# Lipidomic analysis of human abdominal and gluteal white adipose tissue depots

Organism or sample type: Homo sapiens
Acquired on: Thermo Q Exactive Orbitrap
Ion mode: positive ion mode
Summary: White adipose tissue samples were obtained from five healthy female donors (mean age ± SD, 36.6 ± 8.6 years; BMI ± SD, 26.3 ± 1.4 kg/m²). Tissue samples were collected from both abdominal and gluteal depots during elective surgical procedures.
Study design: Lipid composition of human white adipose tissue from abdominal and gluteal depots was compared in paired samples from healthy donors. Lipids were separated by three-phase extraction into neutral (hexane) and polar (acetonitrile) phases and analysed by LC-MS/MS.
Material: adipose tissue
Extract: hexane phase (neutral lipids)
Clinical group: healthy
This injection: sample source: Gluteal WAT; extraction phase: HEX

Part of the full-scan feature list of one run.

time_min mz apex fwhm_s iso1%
32.58 624.8483 1.1e6 175 -
32.58 447.9046 9.9e5 19 -
32.58 692.8357 9.5e5 128 12
32.58 515.8925 8.4e5 16 -
32.58 760.8230 8.2e5 64 18
32.58 423.1996 7.3e5 210 20
32.58 583.8801 7.3e5 16 -
32.58 379.9170 6.6e5 64 -
32.58 828.8103 6.0e5 34 -
32.58 651.8674 5.9e5 16 -
32.58 259.1328 5.5e5 61 -
32.58 719.8548 5.1e5 13 -
32.58 896.7983 4.8e5 13 -
32.58 299.1106 4.6e5 504 -
32.58 964.7843 4.6e5 11 -
32.58 890.7807 3.8e5 531 -
32.58 332.3315 3.7e5 576 -
32.58 626.8455 3.7e5 162 -
32.58 343.2956 3.4e5 531 -
32.58 365.1059 3.2e5 16 -
32.58 311.9294 2.8e5 199 -
32.58 1032.7726 2.8e5 11 -
32.58 830.8084 2.2e5 16 -
32.58 417.3460 2.2e5 178 -
32.58 342.3735 1.9e5 581 -
32.58 918.8110 1.8e5 536 70
32.58 479.2624 1.6e5 35 -
32.58 651.3358 1.6e5 72 -
32.58 281.1739 1.5e5 501 -
32.58 258.1364 1.3e5 234 -
32.58 425.1349 1.3e5 133 -
32.58 289.1781 1.0e5 176 -
32.58 932.7922 9.9e4 61 -
32.58 838.7502 9.2e4 32 -
32.58 303.1582 8.4e4 53 -
32.58 834.7181 7.6e4 13 -
32.62 736.8581 1.4e6 11 -
32.62 804.8456 1.4e6 11 -
32.62 872.8328 1.2e6 8 -
32.62 256.9623 9.6e5 16 -
32.62 668.8708 9.0e5 8 -
32.62 1178.7770 8.8e5 8 -
32.62 270.9780 7.6e5 45 -
32.62 273.1676 6.4e5 37 -
32.62 451.2310 6.4e5 213 22
32.62 460.9250 5.6e5 13 -
32.62 528.9128 4.8e5 13 -
32.62 787.8419 4.6e5 13 -
32.62 474.9407 4.1e5 13 -
32.62 596.9001 4.1e5 13 -
32.62 855.8293 3.9e5 13 -
32.62 664.8872 3.4e5 13 -
32.62 923.8150 3.4e5 11 -
32.62 542.9285 3.4e5 13 -
32.62 392.9374 3.1e5 13 -
32.62 765.8375 3.1e5 11 -
32.62 732.8747 2.9e5 11 -
32.62 365.2776 2.8e5 16 -
32.62 610.9157 2.7e5 13 -
32.62 991.8039 2.5e5 11 -
32.62 406.9531 2.5e5 13 -
32.62 678.9029 2.4e5 11 -
32.62 259.1520 2.4e5 29 -
32.62 800.8623 2.3e5 11 -
32.62 257.1363 2.1e5 27 -
32.62 1059.7909 2.0e5 11 -
32.62 868.8523 1.7e5 11 -
32.62 261.1107 1.7e5 85 -
32.62 294.2408 1.5e5 27 -
32.62 317.1153 1.4e5 141 -
32.62 271.1885 1.3e5 40 -
32.62 866.7769 1.3e5 346 -
32.62 457.2774 1.2e5 16 -
32.62 917.7996 1.2e5 439 -
32.67 446.8884 1.3e6 11 -
32.67 514.8761 9.3e5 11 -
32.67 378.9007 8.4e5 11 -
32.67 582.8633 7.1e5 11 -
32.67 650.8508 5.9e5 11 -
32.67 718.8387 5.1e5 11 -
32.67 351.0997 4.6e5 40 -
32.67 786.8257 4.5e5 11 -
32.67 854.8127 3.5e5 8 -
32.67 310.9132 2.7e5 8 -
32.67 880.8204 2.6e5 11 -
32.67 807.8222 2.3e5 8 -
32.67 304.1547 2.2e5 398 -
32.67 628.8604 1.3e5 8 -
32.67 315.1782 1.1e5 21 -
32.67 261.1312 1.1e5 19 -
32.71 300.8958 1.4e6 16 -
32.71 436.8712 1.2e6 16 -
32.71 368.8833 1.2e6 16 -
32.71 504.8590 9.6e5 13 -
32.71 572.8466 7.9e5 13 -
32.71 640.8340 6.3e5 13 -
32.71 708.8212 5.6e5 13 -
32.71 776.8082 5.1e5 13 -
32.71 844.7955 3.8e5 13 -
32.71 912.7824 3.1e5 11 -
32.71 408.9201 2.4e5 24 -
32.71 399.1787 2.3e5 16 -
32.71 980.7702 2.2e5 11 -
32.71 340.9319 2.0e5 27 -
32.71 739.8354 1.8e5 11 -
32.71 544.8953 1.5e5 19 -
32.71 316.8698 1.4e5 16 -
32.71 257.1472 1.2e5 13 -
32.71 520.8331 1.1e5 13 -
32.71 384.8575 9.9e4 19 -
32.71 467.2053 8.2e4 13 -
32.76 272.9449 3.3e5 27 -
32.76 476.9079 1.6e5 22 -
32.76 612.8824 1.3e5 19 -
32.76 680.8698 1.1e5 13 -
32.76 816.8448 1.0e5 13 -
32.76 314.0981 8.5e4 11 -
32.76 258.1106 7.3e4 14 -
32.80 292.1718 1.1e5 16 -
32.80 782.7672 9.3e4 11 -
32.80 521.8498 5.4e4 11 -
32.80 355.0121 5.0e4 11 -
32.80 255.0635 4.3e4 13 -
32.85 374.8399 2.8e5 19 -
32.85 442.8278 2.5e5 16 -
32.85 510.8157 2.2e5 16 -
32.85 578.8033 1.6e5 16 -
32.85 646.7896 1.3e5 14 -
32.85 550.8526 1.2e5 16 -
32.85 482.8649 1.1e5 16 -
32.85 714.7781 1.1e5 11 -
32.85 252.1600 8.6e4 44 -
32.85 618.8398 7.8e4 13 -
32.85 686.8266 7.5e4 11 -
32.85 317.8860 5.5e4 19 -
32.85 647.2108 4.8e4 36 -
32.85 611.7895 4.7e4 16 -
32.85 340.2939 4.4e4 68 -
32.85 808.7402 4.1e4 95 -
32.89 306.8523 4.5e5 19 -
32.89 346.8891 1.5e5 22 -
32.89 492.8853 1.4e5 22 -
32.89 414.8773 1.4e5 19 -
32.89 426.8022 1.3e5 16 -
32.89 254.1392 1.2e5 46 -
32.89 560.8723 1.1e5 22 -
32.89 448.7843 7.9e4 14 -
32.89 620.5944 7.8e4 22 -
32.89 664.8215 6.6e4 25 -
32.89 322.8262 6.5e4 16 -
32.89 488.8219 6.1e4 14 -
32.89 638.2055 5.9e4 30 -
32.89 844.7398 5.5e4 27 -
32.89 629.5997 5.3e4 27 -
32.89 726.2576 5.1e4 33 -
32.89 815.2613 4.0e4 14 -
32.94 284.8704 3.1e5 24 -
32.94 262.8885 2.3e5 30 -
32.94 430.8543 2.0e5 27 -
32.94 424.8977 1.9e5 27 -
32.94 278.9014 1.5e5 25 -
32.94 498.8420 1.5e5 19 -
32.94 404.8201 1.4e5 22 -
32.94 566.8297 1.1e5 19 -
32.94 634.8175 8.6e4 16 -
32.94 420.8341 8.4e4 14 -
32.94 638.4055 7.6e4 36 -
32.94 623.0629 7.2e4 41 -
32.94 700.0423 7.1e4 38 -
32.94 673.6268 6.8e4 30 -
32.94 622.8957 6.7e4 66 -
32.94 655.8158 6.7e4 33 -
32.94 572.7862 6.3e4 16 -
32.94 601.0501 6.0e4 79 -
32.94 708.8477 5.7e4 63 -
32.94 640.7739 5.6e4 14 -
32.94 690.8348 5.3e4 27 -
32.94 735.0625 5.2e4 71 -
32.94 571.6993 5.2e4 22 -
32.94 579.0369 4.9e4 33 -
32.94 652.2464 4.9e4 74 115
32.94 782.2411 4.7e4 16 -
32.94 571.5322 4.7e4 19 -
32.94 664.6203 4.6e4 33 -
32.94 578.7429 4.5e4 11 -
32.94 586.0402 4.3e4 22 116
32.94 593.8795 4.2e4 25 -
32.94 837.2740 4.2e4 22 -
32.94 284.2226 3.6e4 103 -
32.94 300.8444 3.5e4 16 -
32.98 436.8108 1.5e5 22 -
32.98 382.8379 1.2e5 22 -
32.98 352.8456 9.9e4 22 -
32.98 504.7988 8.8e4 22 -
32.98 637.7381 7.5e4 30 -
32.98 630.4016 7.5e4 38 -
32.98 544.8357 6.4e4 19 -
32.98 470.8919 6.3e4 36 -
32.98 682.4319 6.3e4 25 -
32.98 615.5577 6.2e4 95 -
32.98 608.5550 6.0e4 41 -
32.98 682.2315 5.8e4 44 -
32.98 586.2074 5.6e4 60 -
32.98 510.7552 5.6e4 14 -
32.98 270.9715 5.5e4 27 -
32.98 330.8634 4.8e4 25 -
32.98 538.8785 4.8e4 16 -
32.98 708.6458 4.7e4 47 -
32.98 645.2431 4.6e4 44 -
33.03 630.2334 6.1e4 52 75
33.03 691.0364 6.0e4 49 -
33.03 628.8000 5.0e4 19 -
33.03 482.8049 4.5e4 19 -
33.03 848.2803 3.4e4 16 -
33.07 368.8230 2.1e5 33 -
33.07 346.8410 1.2e5 33 -
33.07 420.7842 8.3e4 27 -
33.07 476.8484 7.8e4 27 -
33.07 408.8605 7.6e4 30 -
33.07 566.7693 5.8e4 22 -
33.07 645.0760 5.0e4 41 -
33.07 378.8405 4.6e4 49 -
33.07 540.7346 4.4e4 19 -
33.07 637.9057 4.4e4 41 -
33.07 634.7565 4.0e4 11 -
33.07 488.7728 3.7e4 11 -
33.07 447.8448 3.5e4 19 -
33.07 562.7158 3.5e4 11 -
33.07 329.2522 3.5e4 100 -
33.07 735.4641 3.4e4 33 -
33.12 334.9154 1.1e5 76 -
33.12 402.9033 1.1e5 63 -
33.12 608.2204 7.8e4 44 -
33.12 498.7817 7.1e4 38 -
33.12 593.3785 6.2e4 25 93
33.12 338.9116 5.3e4 65 -
33.12 414.8175 4.3e4 14 -
33.12 599.3815 3.8e4 22 -
33.12 518.7521 3.6e4 14 -
33.12 341.8621 3.5e4 22 -
33.12 384.7969 3.2e4 22 -
33.12 881.2995 3.1e4 22 -
33.12 369.2641 2.9e4 52 -
33.17 430.7937 1.2e5 52 -
33.17 300.0247 6.9e4 55 -
33.17 593.5452 6.3e4 60 -
33.17 326.9857 6.1e4 57 -
33.17 532.8622 5.3e4 60 -
33.17 615.3913 4.9e4 25 -
33.17 708.4468 4.9e4 19 -
33.17 417.8478 4.5e4 38 -
33.17 279.0328 4.4e4 84 -
33.17 381.8991 4.3e4 33 -
33.17 280.9937 3.7e4 41 -
33.17 690.7708 3.4e4 38 -
33.17 626.4647 3.1e4 16 -
33.17 458.8611 3.0e4 16 -
33.17 264.9672 3.0e4 46 -
33.17 504.3914 2.7e4 41 -
33.21 403.8326 6.4e4 63 -
33.21 398.8023 6.1e4 38 -
33.21 600.8830 5.5e4 71 -
33.21 606.8041 3.9e4 60 -
33.21 794.6854 3.4e4 33 -
33.21 376.8210 3.4e4 25 -
33.21 628.7394 3.3e4 33 -
33.21 260.0019 3.2e4 38 -
33.26 699.8413 5.2e4 41 -
33.26 313.9110 4.8e4 44 -
33.26 284.9386 3.8e4 49 -
33.26 671.5667 3.1e4 30 -
33.30 341.2329 2.8e4 11 -
33.35 315.9085 3.5e4 38 -
33.35 894.8064 3.4e4 60 -
33.35 342.2644 3.4e4 38 -
33.35 436.9292 3.3e4 52 -
33.35 300.2538 2.9e4 44 -
33.40 464.8742 7.2e4 73 -
33.40 307.9546 5.6e4 73 -
33.40 456.9440 4.7e4 52 -
33.40 357.9556 4.7e4 46 -
33.40 486.8081 4.4e4 70 -
33.40 370.9152 4.0e4 91 -
33.40 472.3643 3.2e4 30 -
33.40 519.9043 3.0e4 33 -
33.40 316.2123 2.9e4 25 -
33.44 292.9426 5.6e4 68 -
33.44 623.2300 4.1e4 41 -
33.44 459.8473 3.5e4 60 -
33.44 316.9291 3.4e4 25 -
33.44 767.6966 3.2e4 44 -
33.44 351.9866 2.6e4 19 -
33.49 615.7253 6.1e4 89 -
33.49 297.2065 3.3e4 47 -
33.49 338.9244 3.2e4 33 -
33.49 726.5884 3.0e4 38 -
33.49 572.4896 3.0e4 54 -
33.49 666.5318 2.6e4 27 -
33.53 726.4580 5.7e4 66 -
33.53 292.9862 3.9e4 78 -
33.53 335.0331 3.5e4 49 -
33.53 266.9279 3.2e4 38 -
33.53 325.9173 3.0e4 46 -
33.58 376.8717 3.8e4 52 -
33.58 452.2345 2.7e4 22 -
33.62 726.2573 4.2e4 19 -
33.67 348.9198 5.0e4 94 -
33.67 542.8230 4.2e4 67 -
33.67 546.8654 4.1e4 57 -
33.71 684.7528 3.5e4 35 -
33.71 616.7667 3.2e4 41 -
33.76 462.3307 3.3e4 51 -
33.80 750.6618 3.3e4 22 -
33.80 496.8233 3.3e4 43 -
33.80 263.1647 2.9e4 19 -
33.80 806.6877 2.9e4 48 -
33.85 626.4644 3.5e4 67 -
33.85 251.1646 3.1e4 35 -
33.89 315.2727 3.3e4 59 -
33.89 362.2543 3.1e4 60 -
33.89 837.7373 2.9e4 75 -
33.89 540.9087 2.8e4 43 -
33.94 834.7193 3.7e4 35 -
33.94 527.8342 3.6e4 49 -
33.94 313.9612 3.3e4 62 -
33.94 341.2327 3.1e4 64 -
33.94 295.1907 3.0e4 24 -
33.94 345.2639 3.0e4 37 -
33.94 351.8961 2.9e4 22 -
33.94 694.5631 2.9e4 27 -
33.98 618.3496 2.7e4 40 -
33.98 316.2122 2.7e4 46 -
33.98 391.9196 2.5e4 27 -
34.07 356.2787 3.2e4 32 -
34.12 633.8169 3.6e4 48 -
34.12 363.8309 2.9e4 37 -
34.16 610.8099 4.8e4 86 -
34.16 622.8954 4.6e4 24 -
34.16 656.5112 3.4e4 54 -
34.20 272.8766 3.1e4 32 -
34.20 253.1438 2.8e4 27 -
34.25 844.7410 3.4e4 24 -
34.25 408.9094 3.3e4 19 -
34.25 504.3205 2.7e4 16 -
34.25 297.2064 2.6e4 19 -
34.34 317.9059 2.9e4 21 -
34.34 493.8287 2.8e4 16 -
34.34 280.1629 2.8e4 21 -
34.34 515.4147 2.7e4 21 -
34.38 664.4579 2.8e4 35 -
34.43 314.2776 3.3e4 48 -
34.43 408.2857 3.1e4 21 -
34.43 889.7691 3.0e4 32 -
34.52 818.5755 3.4e4 62 -
34.52 748.6106 3.4e4 64 -
34.52 336.1291 2.8e4 29 -
34.69 630.5666 3.7e4 19 -
